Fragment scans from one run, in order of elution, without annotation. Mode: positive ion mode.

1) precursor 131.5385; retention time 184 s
72.937; 0.15
73.065; 0.01
75.026; 0.05
82.114; 0.02
82.118; 0.02
84.081; 0.32
85.084; 1.00
86.087; 0.03
87.024; 0.01
88.004; 0.01
89.029; 0.01
113.964; 0.11
115.964; 0.03
126.831; 0.01

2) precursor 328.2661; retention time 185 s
75.026; 1.00
89.042; 0.03
93.036; 0.12
98.984; 0.78
117.073; 0.15
160.075; 0.11
199.086; 0.09
218.867; 0.03
236.877; 0.04
246.861; 0.06
279.308; 0.02
286.221; 0.12
297.959; 0.03
304.227; 0.08

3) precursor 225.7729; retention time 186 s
95.049; 0.04
98.961; 0.06
99.969; 0.46
105.034; 0.07
114.956; 0.14
117.980; 0.18
139.987; 0.06
143.959; 0.52
155.070; 0.07
165.054; 0.06
179.070; 1.00
180.074; 0.17
183.065; 0.22
207.065; 0.06

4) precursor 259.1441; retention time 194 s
84.080; 0.03
101.060; 0.02
111.044; 0.02
130.086; 0.33
165.054; 0.03
179.070; 1.00
183.065; 0.10
189.128; 0.02
197.080; 0.19
201.103; 0.02
207.065; 0.02
225.077; 0.03
241.134; 0.08
259.144; 0.59

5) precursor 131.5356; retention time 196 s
72.937; 0.18
73.065; 0.04
75.026; 0.06
84.081; 0.32
85.084; 1.00
86.087; 0.03
88.004; 0.02
113.963; 0.14
115.964; 0.03
117.959; 0.02

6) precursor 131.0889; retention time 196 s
81.881; 0.06
82.972; 0.02
84.081; 1.00
85.084; 0.12
85.985; 0.04
87.957; 0.03
89.994; 0.02
121.859; 0.02
125.873; 0.04
127.957; 0.02
131.089; 0.09

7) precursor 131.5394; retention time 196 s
72.937; 0.09
73.065; 0.02
75.026; 0.04
77.945; 0.02
79.990; 0.02
82.111; 0.02
82.117; 0.05
84.081; 0.30
85.084; 1.00
86.087; 0.02
89.023; 0.01
113.963; 0.08
115.964; 0.05
117.959; 0.01

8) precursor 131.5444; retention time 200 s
72.937; 0.15
73.065; 0.06
75.026; 0.05
84.081; 0.32
85.084; 1.00
86.087; 0.01
113.964; 0.11
115.964; 0.03

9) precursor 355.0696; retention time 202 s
73.047; 1.00
118.077; 0.08
160.076; 0.10
161.096; 0.71
176.120; 0.09
177.090; 0.08
249.184; 0.60
251.003; 0.07
266.997; 0.08
268.978; 0.27
285.009; 0.43
286.010; 0.08
296.127; 0.08
320.128; 0.09

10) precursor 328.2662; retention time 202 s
55.975; 0.02
75.026; 1.00
89.059; 0.03
93.037; 0.03
98.984; 0.75
117.073; 0.13
160.076; 0.11
199.085; 0.03
236.877; 0.04
246.863; 0.05
286.220; 0.10

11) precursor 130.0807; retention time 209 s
79.082; 0.02
81.878; 0.05
81.883; 0.05
84.081; 1.00
85.084; 0.05
87.951; 0.02
87.957; 0.02
125.868; 0.02
125.878; 0.04

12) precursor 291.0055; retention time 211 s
85.885; 0.04
101.949; 0.04
139.040; 0.05
157.083; 1.00
160.076; 0.06
205.989; 0.56
221.984; 0.10
224.001; 0.10
250.983; 0.05

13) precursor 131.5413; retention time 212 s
72.937; 0.13
73.065; 0.03
75.026; 0.06
84.081; 0.31
85.084; 1.00
86.087; 0.02
113.964; 0.09
115.964; 0.03

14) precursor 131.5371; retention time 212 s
72.937; 0.10
73.065; 0.04
75.026; 0.05
81.880; 0.02
82.112; 0.03
82.118; 0.04
84.081; 0.32
85.084; 1.00
86.087; 0.03
89.023; 0.01
113.964; 0.09
115.964; 0.03
124.093; 0.03
126.826; 0.07

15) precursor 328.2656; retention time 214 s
75.026; 1.00
93.036; 0.09
98.984; 0.86
117.073; 0.13
123.045; 0.04
160.075; 0.54
161.079; 0.12
175.087; 0.02
190.871; 0.03
208.883; 0.03
246.862; 0.05
259.870; 0.03
286.220; 0.16
304.229; 0.05

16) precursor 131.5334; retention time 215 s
72.937; 0.21
73.065; 0.05
75.026; 0.06
78.999; 0.02
84.081; 0.31
85.084; 1.00
86.087; 0.02
88.004; 0.02
113.964; 0.16
115.964; 0.05
117.960; 0.02

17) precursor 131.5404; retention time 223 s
72.937; 0.19
73.065; 0.04
75.026; 0.06
78.999; 0.02
79.996; 0.01
84.081; 0.33
85.084; 1.00
86.087; 0.02
88.004; 0.02
90.948; 0.01
113.963; 0.16
115.964; 0.04
117.959; 0.02

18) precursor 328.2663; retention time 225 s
75.026; 1.00
93.037; 0.03
98.984; 0.78
117.073; 0.12
123.044; 0.05
160.075; 0.41
161.079; 0.06
218.866; 0.04
233.035; 0.04
246.862; 0.06
286.220; 0.13

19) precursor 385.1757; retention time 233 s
69.035; 0.08
164.992; 0.20
167.071; 0.88
177.011; 0.14
181.086; 0.36
184.076; 1.00
214.087; 0.14
279.747; 0.16
288.262; 0.17
308.237; 0.17
319.117; 0.27
330.363; 0.15
355.005; 0.17
371.805; 0.23

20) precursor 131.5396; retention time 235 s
72.937; 0.20
73.065; 0.02
75.026; 0.04
84.081; 0.32
85.084; 1.00
88.004; 0.01
94.120; 0.01
113.964; 0.15
115.964; 0.04
117.960; 0.01

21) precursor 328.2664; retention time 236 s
59.064; 0.02
59.959; 0.02
75.026; 1.00
89.042; 0.03
93.036; 0.03
98.984; 0.72
117.073; 0.15
160.076; 0.16
167.070; 0.05
223.007; 0.04
239.000; 0.03
246.861; 0.03
286.219; 0.12
304.232; 0.03

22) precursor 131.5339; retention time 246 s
72.937; 0.24
75.026; 0.07
77.946; 0.03
79.988; 0.04
79.993; 0.02
82.113; 0.05
82.117; 0.06
84.081; 0.32
85.084; 1.00
89.027; 0.03
113.964; 0.15
115.153; 0.03
115.964; 0.04
124.096; 0.04

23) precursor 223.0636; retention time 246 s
113.964; 0.04
122.993; 0.04
127.067; 0.05
129.893; 0.06
135.836; 0.03
138.962; 0.05
141.959; 0.06
143.863; 0.07
149.023; 1.00
150.027; 0.05
150.805; 0.42
162.200; 0.04
174.787; 0.05
177.054; 0.10

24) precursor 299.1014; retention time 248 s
138.863; 0.03
142.101; 0.03
147.155; 0.06
148.910; 0.03
158.122; 0.22
158.136; 0.16
160.075; 1.00
161.079; 0.06
162.050; 0.13
162.066; 0.21
164.071; 0.06
164.086; 0.12
177.039; 0.05
299.103; 0.10

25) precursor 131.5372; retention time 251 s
72.937; 0.23
73.065; 0.02
75.026; 0.08
78.999; 0.02
84.081; 0.29
85.084; 1.00
86.087; 0.02
86.096; 0.01
88.004; 0.05
89.002; 0.02
113.964; 0.20
115.964; 0.11
117.960; 0.05

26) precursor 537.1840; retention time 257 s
85.959; 0.04
102.042; 0.03
123.044; 0.06
123.147; 0.04
149.045; 0.20
160.075; 1.00
167.057; 0.04
177.018; 0.74
209.043; 0.39
281.051; 0.30
299.061; 0.10
310.020; 0.04
329.064; 0.22
465.847; 0.05

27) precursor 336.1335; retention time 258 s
98.031; 0.05
275.082; 0.11
290.084; 0.09
296.919; 0.15
301.938; 0.35
307.107; 1.00
317.831; 0.14

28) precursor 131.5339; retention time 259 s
72.937; 0.20
73.065; 0.04
75.026; 0.07
78.999; 0.02
84.081; 0.34
85.084; 1.00
86.087; 0.03
88.004; 0.03
90.948; 0.02
113.964; 0.16
115.964; 0.05
117.959; 0.02

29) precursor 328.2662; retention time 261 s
75.026; 1.00
89.042; 0.03
93.036; 0.08
98.984; 0.83
117.073; 0.11
151.804; 0.03
160.076; 0.08
218.868; 0.04
241.283; 0.02
246.863; 0.13
264.872; 0.03
280.985; 0.02
286.220; 0.14
304.230; 0.04

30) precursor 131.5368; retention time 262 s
72.937; 0.28
73.065; 0.04
75.026; 0.09
78.999; 0.03
84.081; 0.32
85.084; 1.00
86.060; 0.01
86.087; 0.03
88.004; 0.04
90.948; 0.02
113.964; 0.22
115.964; 0.06
117.959; 0.02
127.979; 0.01

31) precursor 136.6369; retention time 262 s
56.942; 0.58
72.937; 0.83
73.065; 0.59
74.068; 1.00
74.953; 0.70
75.026; 0.43
81.070; 0.53
90.948; 0.32
91.054; 0.37
92.052; 0.41
95.085; 0.38
118.032; 0.67
118.942; 0.42
132.989; 0.41

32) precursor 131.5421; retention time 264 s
72.937; 0.27
73.065; 0.05
75.026; 0.09
78.999; 0.03
82.113; 0.02
82.117; 0.02
84.081; 0.32
85.084; 1.00
86.087; 0.02
88.004; 0.05
113.964; 0.23
115.964; 0.08
117.960; 0.01

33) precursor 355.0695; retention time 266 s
73.047; 0.25
118.077; 0.04
160.075; 0.22
161.096; 0.46
175.087; 0.05
176.119; 0.20
177.091; 0.19
186.055; 0.04
187.086; 0.24
203.082; 1.00
218.830; 0.03
249.184; 0.41
285.009; 0.13
320.092; 0.04

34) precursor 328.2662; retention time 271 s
63.958; 0.03
75.026; 1.00
89.041; 0.03
93.036; 0.06
98.984; 0.78
117.073; 0.12
160.075; 0.04
202.918; 0.03
246.862; 0.07
286.219; 0.18
304.231; 0.04

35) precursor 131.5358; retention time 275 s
72.937; 0.19
73.065; 0.03
75.026; 0.08
78.999; 0.02
79.997; 0.01
84.081; 0.33
85.084; 1.00
86.060; 0.01
86.087; 0.03
88.004; 0.03
90.948; 0.01
113.964; 0.14
115.964; 0.05
117.960; 0.02

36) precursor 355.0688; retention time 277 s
73.047; 1.00
118.078; 0.09
137.060; 0.13
151.075; 0.14
160.075; 0.44
161.096; 0.57
177.091; 0.27
184.076; 0.33
203.081; 0.51
214.086; 0.13
249.185; 0.39
268.979; 0.11
285.010; 0.35
308.127; 0.11

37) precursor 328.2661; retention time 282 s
75.026; 1.00
93.037; 0.12
98.984; 0.77
117.073; 0.16
122.991; 0.03
160.076; 0.32
246.862; 0.05
264.874; 0.03
270.921; 0.03
286.220; 0.14

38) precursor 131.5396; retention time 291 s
72.937; 0.26
73.065; 0.06
75.026; 0.10
78.999; 0.02
83.068; 0.01
84.081; 0.31
85.084; 1.00
86.087; 0.03
88.004; 0.04
90.947; 0.02
113.963; 0.21
115.964; 0.05
117.959; 0.02
127.979; 0.01

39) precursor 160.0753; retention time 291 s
56.942; 0.07
72.937; 0.13
75.026; 0.16
92.052; 0.13
97.034; 0.13
97.969; 0.24
98.917; 0.12
113.963; 1.00
115.154; 0.49
118.032; 0.24
118.838; 0.09
141.958; 0.11
158.127; 0.19
160.075; 0.37

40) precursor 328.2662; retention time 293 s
75.026; 1.00
80.031; 0.02
80.040; 0.03
89.042; 0.04
93.037; 0.07
98.984; 0.78
117.073; 0.14
160.075; 0.26
182.978; 0.04
246.863; 0.07
286.219; 0.04
294.077; 0.05
312.085; 0.04

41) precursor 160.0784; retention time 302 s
56.942; 0.07
72.937; 0.13
74.042; 0.04
75.026; 0.18
92.052; 0.15
97.969; 0.25
113.963; 1.00
118.032; 0.29
127.979; 0.07
133.064; 0.07
136.042; 0.05
141.958; 0.12
144.081; 0.05
160.076; 0.27

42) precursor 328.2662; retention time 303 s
75.026; 1.00
97.098; 0.11
97.104; 0.07
98.033; 0.10
98.038; 0.11
98.984; 0.94
99.949; 0.08
117.074; 0.09
118.014; 0.06
148.188; 0.06
160.077; 0.10
213.974; 0.08
286.221; 0.08
312.087; 0.08

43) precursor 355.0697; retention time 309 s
73.047; 1.00
118.077; 0.16
161.096; 0.88
176.120; 0.31
177.091; 0.30
205.049; 0.14
235.060; 0.57
249.185; 0.90
259.060; 0.13
268.978; 0.17
285.010; 0.36
289.070; 0.15
319.082; 0.16
337.089; 0.12

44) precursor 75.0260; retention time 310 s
68.787; 0.06
69.907; 0.05
70.479; 0.10
70.484; 0.14
71.054; 0.05
71.059; 0.19
71.064; 0.06
71.641; 0.09
71.645; 0.06
72.234; 0.10
72.239; 0.27
72.836; 0.48
72.841; 0.23
73.445; 1.00

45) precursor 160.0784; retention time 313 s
56.942; 0.07
72.937; 0.14
75.026; 0.17
92.052; 0.15
97.969; 0.24
113.963; 1.00
115.154; 0.17
118.032; 0.31
127.979; 0.07
133.064; 0.06
136.042; 0.05
141.958; 0.13
158.126; 0.05
160.076; 0.26

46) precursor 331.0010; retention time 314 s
81.070; 0.05
91.054; 1.00
92.057; 0.11
98.984; 0.59
120.044; 0.28
149.023; 0.58
149.060; 0.26
150.027; 0.06
151.039; 0.08
287.011; 0.07

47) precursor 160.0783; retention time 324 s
56.942; 0.07
72.937; 0.13
74.042; 0.03
75.026; 0.18
92.053; 0.16
97.969; 0.24
113.964; 1.00
118.032; 0.28
127.979; 0.07
133.065; 0.06
136.042; 0.05
141.959; 0.12
144.080; 0.04
160.076; 0.28

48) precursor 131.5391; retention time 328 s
72.937; 0.25
73.065; 0.04
75.026; 0.10
78.999; 0.03
79.996; 0.01
84.081; 0.32
85.084; 1.00
86.087; 0.03
88.004; 0.03
89.002; 0.01
90.948; 0.01
113.964; 0.17
115.964; 0.09
117.960; 0.05

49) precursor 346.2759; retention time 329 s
75.026; 1.00
76.025; 0.03
89.041; 0.04
93.037; 0.08
117.073; 0.15
185.072; 0.03
213.066; 0.18
214.069; 0.02
230.210; 0.02
242.230; 0.04
286.219; 0.54
287.222; 0.06
304.230; 0.22
305.232; 0.02

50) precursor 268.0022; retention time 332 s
51.001; 0.05
63.991; 0.07
80.081; 0.08
98.984; 0.21
120.088; 0.10
129.917; 0.09
130.997; 0.10
177.091; 0.38
192.994; 0.18
195.102; 1.00
211.083; 0.13

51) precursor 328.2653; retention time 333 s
75.026; 1.00
88.039; 0.05
93.036; 0.07
98.984; 0.91
116.034; 0.05
117.073; 0.05
134.045; 0.18
160.076; 0.05
167.070; 0.43
246.863; 0.06
286.220; 0.17
304.229; 0.06
309.123; 0.05
310.132; 0.06

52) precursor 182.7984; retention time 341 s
56.942; 0.05
72.937; 0.11
96.110; 0.08
97.031; 0.09
97.969; 0.42
98.920; 0.09
99.882; 0.07
106.121; 0.05
113.963; 1.00
115.148; 0.08
115.158; 0.20
127.979; 0.06
137.155; 0.06
141.958; 0.53

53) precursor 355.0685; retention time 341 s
73.047; 0.83
91.057; 0.06
160.076; 1.00
161.080; 0.06
161.096; 0.31
176.120; 0.06
177.091; 0.19
178.086; 0.20
205.050; 0.23
235.061; 0.25
249.183; 0.29
259.060; 0.16
268.979; 0.21
285.009; 0.31

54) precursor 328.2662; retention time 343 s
75.026; 1.00
93.037; 0.04
98.984; 0.80
117.073; 0.14
134.045; 0.05
146.060; 0.04
160.076; 0.17
167.070; 0.17
209.218; 0.03
246.861; 0.05
286.220; 0.17
304.231; 0.04
309.123; 0.16
310.129; 0.05

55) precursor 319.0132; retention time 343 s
146.060; 0.24
147.069; 0.07
160.075; 1.00
161.079; 0.08
177.078; 0.07
203.003; 0.06
218.998; 0.04
221.013; 0.11
234.993; 0.05
242.998; 0.10
245.985; 0.04
246.992; 0.19
247.997; 0.06
250.017; 0.05

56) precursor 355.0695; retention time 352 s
73.047; 1.00
77.005; 0.05
118.078; 0.20
145.869; 0.05
160.075; 0.70
161.079; 0.08
161.096; 0.63
176.120; 0.16
177.091; 0.35
205.050; 0.08
249.185; 0.66
268.978; 0.25
285.009; 0.53
338.138; 0.06

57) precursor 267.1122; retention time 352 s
98.984; 0.33
160.991; 0.04
177.091; 0.15
195.102; 0.25
207.235; 0.03
267.112; 1.00

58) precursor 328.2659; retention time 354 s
58.011; 0.04
71.969; 0.05
75.026; 1.00
87.941; 0.04
93.037; 0.09
97.101; 0.07
98.037; 0.06
98.984; 0.91
99.950; 0.08
117.073; 0.11
174.055; 0.09
222.839; 0.07

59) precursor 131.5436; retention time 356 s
72.937; 0.29
73.065; 0.05
75.026; 0.11
78.999; 0.02
84.081; 0.33
85.084; 1.00
86.087; 0.02
88.004; 0.03
90.948; 0.02
113.964; 0.23
115.964; 0.06
117.960; 0.02
127.979; 0.02

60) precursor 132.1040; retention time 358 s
72.937; 0.58
73.065; 0.11
75.026; 0.20
79.996; 0.03
82.117; 0.06
84.081; 0.38
85.084; 1.00
89.029; 0.04
91.054; 0.03
113.963; 0.38
115.150; 0.04
115.157; 0.08
115.964; 0.05

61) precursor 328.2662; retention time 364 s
75.026; 1.00
89.041; 0.05
93.036; 0.04
98.984; 0.69
117.073; 0.13
146.060; 0.03
160.076; 0.03
174.055; 0.18
202.088; 0.04
236.878; 0.03
246.861; 0.06
286.219; 0.16
312.121; 0.06
319.715; 0.03

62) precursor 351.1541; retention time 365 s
62.897; 0.04
144.081; 1.00
145.085; 0.06
160.076; 0.06
169.024; 0.05
173.070; 0.06
185.107; 0.09
202.070; 0.10
304.118; 0.06
317.127; 0.57

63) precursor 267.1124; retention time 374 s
98.984; 0.07
177.092; 0.04
195.102; 0.12
225.933; 0.04
229.272; 0.04
236.172; 0.04
239.740; 0.04
247.100; 0.04
247.124; 0.03
250.920; 0.05
254.829; 0.11
258.831; 0.13
262.926; 0.09
267.112; 1.00

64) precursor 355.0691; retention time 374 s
73.047; 0.89
148.974; 0.06
157.084; 0.28
160.076; 0.12
161.096; 0.86
164.890; 0.07
176.120; 0.28
177.091; 0.32
186.818; 0.08
187.086; 0.14
249.184; 1.00
268.977; 0.11
285.009; 0.58
320.128; 0.07

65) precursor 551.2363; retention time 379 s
137.060; 0.07
160.076; 0.28
172.075; 0.10
184.076; 0.22
185.084; 0.07
201.102; 0.11
202.086; 1.00
203.093; 0.09
203.840; 0.04
221.085; 0.11
225.042; 0.05
231.112; 0.10
281.051; 0.06
367.103; 0.05

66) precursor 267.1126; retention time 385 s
98.984; 0.15
129.948; 0.02
131.926; 0.02
177.091; 0.11
195.102; 0.11
249.244; 0.02
252.090; 0.02
267.113; 1.00

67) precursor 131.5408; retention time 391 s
72.937; 0.42
73.065; 0.06
75.026; 0.18
78.999; 0.01
84.081; 0.28
85.084; 1.00
86.060; 0.01
86.087; 0.02
88.004; 0.02
90.947; 0.01
91.054; 0.01
113.963; 0.37
115.964; 0.10
117.960; 0.02

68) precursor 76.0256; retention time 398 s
53.777; 0.11
56.321; 0.12
56.965; 1.00
57.409; 0.12
59.184; 0.15
62.990; 0.14
68.512; 0.12
74.463; 0.14

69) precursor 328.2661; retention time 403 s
58.069; 0.04
63.941; 0.05
71.970; 0.07
75.026; 1.00
97.097; 0.12
98.032; 0.15
98.038; 0.10
98.984; 0.73
99.949; 0.11
117.073; 0.11
160.075; 0.12
203.922; 0.10
310.107; 0.23
311.110; 0.13

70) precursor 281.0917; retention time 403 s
149.023; 0.09
150.026; 0.10
207.876; 0.04
210.814; 0.04
223.234; 0.05
229.849; 0.03
235.086; 0.17
236.785; 0.03
244.016; 0.08
247.755; 0.05
267.844; 0.09
272.139; 0.08
272.172; 0.10
281.091; 1.00

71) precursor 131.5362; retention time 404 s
72.937; 0.37
73.065; 0.04
75.026; 0.17
78.999; 0.04
79.997; 0.02
83.996; 0.02
84.081; 0.35
85.084; 1.00
86.087; 0.01
88.004; 0.08
89.002; 0.01
113.963; 0.30
115.964; 0.15
117.959; 0.06

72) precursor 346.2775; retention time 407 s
75.026; 1.00
117.073; 0.15
169.076; 0.15
181.049; 0.14
186.055; 0.13
207.151; 0.08
210.072; 0.11
210.091; 0.06
213.065; 0.65
216.124; 0.13
286.219; 0.64
290.989; 0.13
295.863; 0.13
304.231; 0.28

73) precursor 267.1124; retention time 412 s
54.928; 0.03
77.963; 0.03
87.904; 0.03
98.984; 0.27
120.965; 0.03
177.091; 0.13
195.101; 0.25
201.066; 0.07
229.062; 0.04
267.113; 1.00

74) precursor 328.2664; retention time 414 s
75.026; 1.00
89.041; 0.04
93.037; 0.09
98.984; 0.71
117.073; 0.13
149.060; 0.03
160.076; 0.13
174.091; 0.05
246.862; 0.04
286.218; 0.17
310.106; 0.04
311.109; 0.03
312.086; 0.05
317.258; 0.02

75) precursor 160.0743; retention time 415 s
56.942; 0.09
72.937; 0.13
74.042; 0.06
75.026; 0.32
92.052; 0.26
97.969; 0.22
113.963; 1.00
118.032; 0.51
127.979; 0.08
132.081; 0.06
133.064; 0.09
136.042; 0.10
141.958; 0.13
160.075; 0.87

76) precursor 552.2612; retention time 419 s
160.076; 0.05
170.837; 0.04
173.023; 0.09
174.091; 0.04
179.850; 0.11
182.210; 0.21
187.086; 1.00
188.090; 0.04
192.144; 0.05
192.162; 0.12
194.773; 0.07
205.776; 0.04
317.128; 0.21
334.155; 0.05

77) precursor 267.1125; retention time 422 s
79.889; 0.02
98.984; 0.19
108.998; 0.02
134.059; 0.04
139.039; 0.03
160.076; 0.04
161.095; 0.02
165.206; 0.02
177.091; 0.09
195.101; 0.18
201.066; 0.12
219.016; 0.03
229.060; 0.05
267.112; 1.00

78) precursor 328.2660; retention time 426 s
75.026; 1.00
89.041; 0.04
93.037; 0.09
98.984; 0.65
117.073; 0.13
139.038; 0.03
160.075; 0.37
161.079; 0.05
165.066; 0.13
180.102; 0.03
181.050; 0.03
246.862; 0.03
286.219; 0.13
304.230; 0.03

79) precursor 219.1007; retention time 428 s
142.090; 0.03
147.157; 0.04
156.205; 0.05
158.127; 0.38
160.075; 1.00
161.058; 0.03
161.079; 0.06
162.060; 0.40
164.075; 0.12
164.092; 0.06
166.148; 0.07
174.787; 0.05
178.208; 0.02
202.086; 0.06

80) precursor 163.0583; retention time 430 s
57.070; 0.01
84.959; 0.02
89.060; 0.02
105.033; 0.04
106.065; 0.09
107.049; 0.01
107.068; 0.02
116.050; 0.01
121.065; 0.02
134.060; 1.00
135.063; 0.21
136.065; 0.01
145.065; 0.01
163.058; 0.13

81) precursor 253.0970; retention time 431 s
151.039; 0.08
212.006; 0.03
215.045; 0.03
218.130; 0.03
221.281; 0.03
227.815; 0.05
231.180; 0.04
231.201; 0.03
238.157; 0.10
238.181; 0.03
241.753; 0.09
241.782; 0.08
249.228; 0.21
253.097; 1.00

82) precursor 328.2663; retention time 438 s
75.026; 1.00
93.037; 0.04
98.984; 0.61
117.073; 0.12
146.061; 0.03
151.039; 0.29
152.042; 0.06
160.076; 0.52
161.079; 0.13
165.066; 0.09
180.102; 0.09
280.099; 0.03
286.220; 0.13
312.121; 0.05

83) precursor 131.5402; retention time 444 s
72.937; 0.37
73.065; 0.08
75.026; 0.19
78.999; 0.04
82.118; 0.04
84.081; 0.33
85.084; 1.00
88.004; 0.07
89.027; 0.03
113.963; 0.31
115.157; 0.07
115.964; 0.15
117.959; 0.03
124.102; 0.03

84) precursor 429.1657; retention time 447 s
98.984; 0.13
146.060; 0.05
160.075; 0.41
172.075; 0.28
174.092; 0.05
184.076; 0.36
185.083; 0.39
197.083; 0.14
201.101; 0.18
202.086; 1.00
203.093; 0.33
213.102; 0.04
231.112; 0.10
382.128; 0.25

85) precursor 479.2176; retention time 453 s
137.059; 0.11
151.039; 0.04
159.097; 0.01
160.075; 1.00
161.062; 0.01
161.079; 0.04
162.091; 0.10
180.102; 0.01
189.102; 0.03
284.127; 0.01
303.085; 0.05
310.106; 0.13
311.109; 0.01
332.148; 0.05

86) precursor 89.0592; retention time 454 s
61.028; 1.00
70.065; 0.10
72.044; 0.23
72.081; 0.08
89.059; 0.08

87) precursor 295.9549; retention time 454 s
89.968; 0.15
107.049; 0.21
139.039; 0.20
149.023; 1.00
157.050; 0.23
158.053; 0.65
160.076; 0.17
242.125; 0.16
251.081; 0.29
269.092; 0.24
279.076; 0.22

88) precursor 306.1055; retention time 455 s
95.049; 0.03
123.044; 1.00
139.039; 0.70
151.039; 0.15
155.034; 0.03
160.076; 0.15
163.039; 0.25
171.099; 0.04
186.008; 0.03
194.789; 0.03
205.049; 0.04
287.123; 0.04
289.070; 0.11
289.098; 0.06

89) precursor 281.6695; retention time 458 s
149.023; 0.88
150.026; 1.00
151.027; 0.82
179.996; 0.70
198.905; 0.65
225.067; 0.66
235.086; 0.71
260.296; 0.66

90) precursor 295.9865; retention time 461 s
139.039; 0.20
149.024; 1.00
157.050; 0.32
158.053; 0.21
170.060; 0.23
191.020; 0.22
215.185; 0.20
278.116; 0.39

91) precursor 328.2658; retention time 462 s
57.015; 0.04
75.026; 1.00
83.953; 0.03
93.036; 0.12
98.984; 0.89
117.073; 0.14
120.044; 0.04
146.060; 0.06
160.076; 0.13
162.055; 0.19
174.055; 0.24
187.904; 0.04
286.222; 0.16
312.122; 0.29

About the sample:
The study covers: Aspergillaceae sp., Meruliaceae sp.
Mass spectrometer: Q Exactive Plus
Preparation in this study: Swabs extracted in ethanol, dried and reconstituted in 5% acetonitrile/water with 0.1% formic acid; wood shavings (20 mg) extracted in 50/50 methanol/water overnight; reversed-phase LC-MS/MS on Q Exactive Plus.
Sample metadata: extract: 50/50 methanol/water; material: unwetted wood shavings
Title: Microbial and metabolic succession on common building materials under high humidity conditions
